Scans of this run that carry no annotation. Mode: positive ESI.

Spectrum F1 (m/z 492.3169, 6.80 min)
74.0970:100 57.0706:10

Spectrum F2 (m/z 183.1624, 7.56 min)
168.0935:4 159.9690:6 155.9745:5 155.0859:4 131.9746:10 118.9671:4 113.9641:23 109.1016:5 95.0859:4 90.9480:4 81.0704:4 74.0970:100 72.9378:10 57.0705:9

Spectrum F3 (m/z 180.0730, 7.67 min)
165.1228:5 157.0575:5 156.9344:5 152.1082:5 134.0955:5 129.0260:12 125.9585:5 100.0252:4 99.0411:4 66.0974:5 57.0706:100

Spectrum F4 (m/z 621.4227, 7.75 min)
303.3237:3 217.9006:8 185.1593:13 183.1623:55 147.1853:7 114.0915:4 74.0970:100 57.0707:3

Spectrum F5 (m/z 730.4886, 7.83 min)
647.8240:3 611.4838:3 433.9630:3 403.2910:4 401.2930:3 385.4192:3 294.2255:3 292.2275:4 185.1590:16 183.1623:92 147.1857:14 74.0970:100

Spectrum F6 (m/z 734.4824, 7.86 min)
303.3223:6 232.7973:5 217.7854:24 185.1593:38 183.1624:40 147.1855:14 114.0922:5 82.0732:4 74.0970:100

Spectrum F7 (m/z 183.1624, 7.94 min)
168.0938:4 159.9697:4 155.9755:4 155.0856:3 131.9741:11 118.9675:4 113.9639:23 109.1016:3 95.0861:4 90.9484:3 74.0970:100 72.9378:10 57.0706:11 56.9430:4

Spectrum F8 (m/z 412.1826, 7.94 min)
412.1802:53 380.1551:7 297.0460:77 285.0448:13 283.0307:19 218.1844:9 218.1593:20 114.0910:6 74.0971:100

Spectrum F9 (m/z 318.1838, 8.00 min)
303.3459:3 218.0417:9 218.0171:5 217.0996:8 208.9073:3 161.1190:3 157.1033:3 135.8471:3 121.0422:12 120.0391:26 115.0950:63 114.0916:100 74.0968:4

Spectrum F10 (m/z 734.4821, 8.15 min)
543.7564:4 480.7921:4 303.3320:9 185.1595:33 183.1620:32 147.1859:11 122.1019:4 114.0915:5 74.0971:100 57.0707:4

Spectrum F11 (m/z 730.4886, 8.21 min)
403.2904:3 292.2289:4 219.1737:3 219.1534:2 185.1595:17 183.1625:79 147.1857:14 74.0971:100

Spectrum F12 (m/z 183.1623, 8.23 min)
159.9687:8 155.9749:5 155.0860:4 141.9590:5 131.9746:12 118.9675:6 113.9640:28 95.0860:5 90.9479:5 81.0706:5 74.0971:100 72.9377:11 71.0861:4 57.0705:10

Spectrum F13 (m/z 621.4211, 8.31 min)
621.4183:91 185.1599:10 183.1624:47 147.1860:8 74.0970:100 69.0448:3

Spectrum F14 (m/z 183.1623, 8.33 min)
168.0932:4 159.9694:6 155.9744:4 155.0854:4 141.9586:4 131.9743:10 118.9677:5 113.9640:23 95.0860:4 90.9483:6 74.0970:100 72.9378:12 57.0706:11 56.9429:5

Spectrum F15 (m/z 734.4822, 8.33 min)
294.2254:7 270.1913:3 218.0624:16 208.9786:3 185.1593:44 183.1624:44 147.1857:10 114.0914:4 74.0970:100 62.0108:3

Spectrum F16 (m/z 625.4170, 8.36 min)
488.9686:5 401.6726:5 337.7995:4 283.2388:4 185.1598:25 183.1629:22 178.8828:4 147.1861:7 140.8259:4 98.0526:4 75.1004:4 74.0970:100 67.0077:4

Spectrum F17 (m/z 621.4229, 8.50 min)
621.4229:6 185.1593:14 183.1624:56 147.1852:10 114.0916:3 74.0970:100

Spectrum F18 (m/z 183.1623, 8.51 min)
159.9691:5 155.9750:4 141.9585:3 131.9746:10 123.0805:2 118.9677:3 113.9640:21 95.0862:3 90.9482:4 81.0701:2 74.0970:100 72.9377:8 57.0705:10 56.9428:3

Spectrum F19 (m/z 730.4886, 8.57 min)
403.2931:2 294.2247:3 292.2290:5 185.1593:20 183.1901:2 183.1623:89 147.1856:14 74.0970:100

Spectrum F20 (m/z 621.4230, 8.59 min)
621.4148:6 185.1593:16 183.1625:46 147.1854:9 74.0971:100 57.0706:2

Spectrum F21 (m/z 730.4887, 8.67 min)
292.2261:4 185.1592:17 183.1624:83 147.1860:11 74.0970:100

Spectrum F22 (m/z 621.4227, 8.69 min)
185.1595:11 183.1623:48 147.1857:7 74.0970:100

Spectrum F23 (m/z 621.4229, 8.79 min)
185.1596:11 183.1623:51 147.1852:8 74.0970:100

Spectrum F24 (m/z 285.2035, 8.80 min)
285.2058:100 267.1747:6 239.1433:8 233.8990:10 225.1638:6 225.1277:6 211.1498:6 183.1166:10 169.1009:10 157.1019:9 147.1764:5 131.0864:5 95.0862:5 74.0973:11

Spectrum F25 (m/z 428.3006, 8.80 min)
116.8477:5 100.0760:12 74.0970:100 57.0706:12

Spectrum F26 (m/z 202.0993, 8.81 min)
202.0994:60 118.0421:100 85.0653:14 82.0657:5 57.0706:23

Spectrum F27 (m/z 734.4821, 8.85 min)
354.9938:3 336.6654:3 303.3350:4 294.2240:7 246.2706:4 218.0459:15 185.1593:46 183.1624:42 147.1858:9 74.0970:100

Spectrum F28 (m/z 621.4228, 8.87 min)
218.2280:6 185.1593:12 183.1624:50 147.1858:12 74.0971:100

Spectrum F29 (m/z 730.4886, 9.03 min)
403.2876:3 401.2956:3 294.2238:3 292.2284:6 185.1592:20 183.1623:96 147.1859:14 74.0970:100 57.0704:3

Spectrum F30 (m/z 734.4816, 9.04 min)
610.5670:4 498.5818:4 450.2563:4 449.0514:4 303.3333:5 254.9202:3 193.9111:3 185.1592:41 183.1624:47 147.1856:15 74.0970:100

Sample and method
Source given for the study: environmental samples
Mass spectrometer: Q Exactive HF
Preparation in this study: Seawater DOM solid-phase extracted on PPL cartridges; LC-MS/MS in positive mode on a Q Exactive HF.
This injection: material: seawater dissolved organic matter; method: LC-MS/MS positive mode, Q Exactive HF; extract: PPL solid-phase extraction; setting: incubation experiment E1
Dataset: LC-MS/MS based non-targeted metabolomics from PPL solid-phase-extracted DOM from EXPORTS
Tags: DOM, LC-MS/MS
Repository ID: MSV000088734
